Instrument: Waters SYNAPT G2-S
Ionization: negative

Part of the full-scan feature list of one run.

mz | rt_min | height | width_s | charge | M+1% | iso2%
806.735 | 12.26 | 6.0e2 | 20 | - | - | -
558.800 | 12.26 | 3.7e2 | 28 | - | - | -
485.874 | 12.26 | 3.7e2 | 15 | - | - | -
764.756 | 12.26 | 3.4e2 | 120 | 1 | 40 | -
770.696 | 12.26 | 1.8e2 | 35 | - | - | -
821.728 | 12.26 | 1.8e2 | 36 | - | - | -
684.731 | 12.26 | 1.6e2 | 20 | - | - | -
786.736 | 12.26 | 1.5e2 | 40 | - | - | -
128.960 | 12.32 | 5.7e2 | 73 | - | - | -
638.813 | 12.32 | 4.2e2 | 96 | - | - | -
348.884 | 12.32 | 3.0e2 | 36 | - | - | -
848.755 | 12.32 | 2.8e2 | 20 | 1 | 67 | -
602.777 | 12.32 | 2.6e2 | 93 | - | - | -
187.022 | 12.32 | 1.4e2 | 53 | - | - | -
196.024 | 12.38 | 4.2e2 | 72 | - | - | -
165.979 | 12.38 | 4.0e2 | 28 | - | - | -
757.820 | 12.38 | 2.0e2 | 28 | - | - | -
737.758 | 12.38 | 2.0e2 | 64 | - | - | -
353.199 | 12.38 | 1.9e2 | 51 | - | - | -
272.066 | 12.38 | 1.7e2 | 48 | - | - | -
845.751 | 12.38 | 1.7e2 | 25 | - | - | -
596.840 | 12.38 | 1.6e2 | 64 | - | - | -
326.186 | 12.38 | 1.1e2 | 28 | - | - | -
560.798 | 12.46 | 3.4e2 | 53 | - | - | -
808.821 | 12.46 | 2.4e2 | 40 | - | - | -
233.154 | 12.46 | 1.9e2 | 21 | - | - | -
417.893 | 12.46 | 1.9e2 | 36 | - | - | -
830.697 | 12.46 | 1.5e2 | 31 | - | - | -
393.229 | 12.46 | 1.4e2 | 23 | - | - | -
292.986 | 12.51 | 3.8e2 | 185 | - | - | -
307.193 | 12.51 | 3.4e2 | 88 | - | - | -
600.774 | 12.51 | 3.2e2 | 53 | - | - | -
796.698 | 12.51 | 3.2e2 | 21 | - | - | -
689.841 | 12.51 | 2.8e2 | 48 | - | - | -
532.798 | 12.51 | 2.6e2 | 36 | - | - | -
658.738 | 12.51 | 2.5e2 | 56 | - | - | -
434.854 | 12.51 | 2.4e2 | 64 | - | - | -
779.732 | 12.51 | 1.9e2 | 28 | - | - | -
698.774 | 12.51 | 1.5e2 | 44 | - | - | -
518.819 | 12.51 | 1.5e2 | 60 | - | - | -
157.012 | 12.59 | 7.6e2 | 92 | - | - | -
246.038 | 12.59 | 5.4e2 | 97 | - | - | -
588.900 | 12.59 | 4.6e2 | 23 | - | - | -
271.063 | 12.59 | 4.3e2 | 112 | - | - | -
516.821 | 12.59 | 4.1e2 | 31 | - | - | -
684.745 | 12.59 | 3.0e2 | 44 | - | - | -
197.964 | 12.59 | 2.3e2 | 31 | - | - | -
825.804 | 12.59 | 1.7e2 | 28 | - | - | -
485.888 | 12.59 | 1.6e2 | 31 | - | - | -
277.066 | 12.59 | 1.4e2 | 40 | - | - | -
512.920 | 12.59 | 1.3e2 | 56 | - | - | -
425.258 | 12.65 | 4.7e2 | 40 | - | - | -
402.910 | 12.65 | 4.0e2 | 25 | - | - | -
789.776 | 12.65 | 3.2e2 | 48 | - | - | -
187.098 | 12.65 | 3.0e2 | 104 | - | - | -
486.875 | 12.65 | 2.9e2 | 23 | - | - | -
754.725 | 12.65 | 2.9e2 | 71 | - | - | -
515.128 | 12.65 | 2.5e2 | 36 | - | - | -
384.190 | 12.65 | 2.4e2 | 43 | - | - | -
820.697 | 12.65 | 2.2e2 | 79 | - | - | -
265.939 | 12.65 | 2.2e2 | 76 | - | - | -
279.163 | 12.73 | 1.0e3 | 28 | - | - | -
836.695 | 12.73 | 2.9e2 | 72 | - | - | -
392.876 | 12.73 | 2.6e2 | 183 | - | - | -
838.688 | 12.73 | 2.3e2 | 20 | - | - | -
741.844 | 12.73 | 2.1e2 | 25 | - | - | -
748.827 | 12.73 | 2.0e2 | 36 | - | - | -
181.001 | 12.73 | 2.0e2 | 48 | - | - | -
542.827 | 12.79 | 7.8e2 | 48 | - | - | -
183.012 | 12.79 | 5.5e2 | 43 | - | - | -
209.081 | 12.79 | 3.8e2 | 40 | - | - | -
121.030 | 12.79 | 3.3e2 | 48 | - | - | -
644.759 | 12.79 | 2.8e2 | 20 | - | - | -
256.903 | 12.79 | 2.2e2 | 71 | - | - | -
195.064 | 12.79 | 1.8e2 | 56 | - | - | -
395.128 | 12.85 | 2.8e2 | 53 | - | - | -
341.004 | 12.85 | 2.7e2 | 40 | - | - | -
225.957 | 12.85 | 2.4e2 | 44 | - | - | -
213.015 | 12.92 | 8.0e2 | 104 | - | - | -
694.780 | 12.92 | 5.9e2 | 40 | - | - | -
351.219 | 12.92 | 5.2e2 | 40 | - | - | -
642.760 | 12.92 | 4.5e2 | 40 | - | - | -
342.871 | 12.92 | 1.5e2 | 36 | - | - | -
308.960 | 12.92 | 1.4e2 | 31 | - | - | -
100.926 | 12.92 | 1.4e2 | 25 | - | - | -
213.038 | 12.98 | 2.4e2 | 64 | - | - | -
314.168 | 13.06 | 2.8e2 | 48 | - | - | -
531.103 | 13.06 | 2.6e2 | 49 | - | - | -
778.735 | 13.12 | 5.4e2 | 76 | - | - | -
447.143 | 13.12 | 4.0e2 | 25 | - | - | -
485.870 | 13.12 | 3.7e2 | 48 | - | - | -
138.020 | 13.12 | 3.6e2 | 180 | - | - | -
349.911 | 13.12 | 3.3e2 | 64 | - | - | -
350.893 | 13.12 | 3.1e2 | 140 | - | - | -
129.976 | 13.20 | 1.1e3 | 60 | - | - | -
780.734 | 13.20 | 4.9e2 | 33 | - | - | -
485.876 | 13.20 | 4.7e2 | 28 | - | - | -
516.813 | 13.20 | 4.4e2 | 20 | - | - | -
544.825 | 13.20 | 4.3e2 | 64 | - | - | -
212.910 | 13.20 | 3.8e2 | 112 | - | - | -
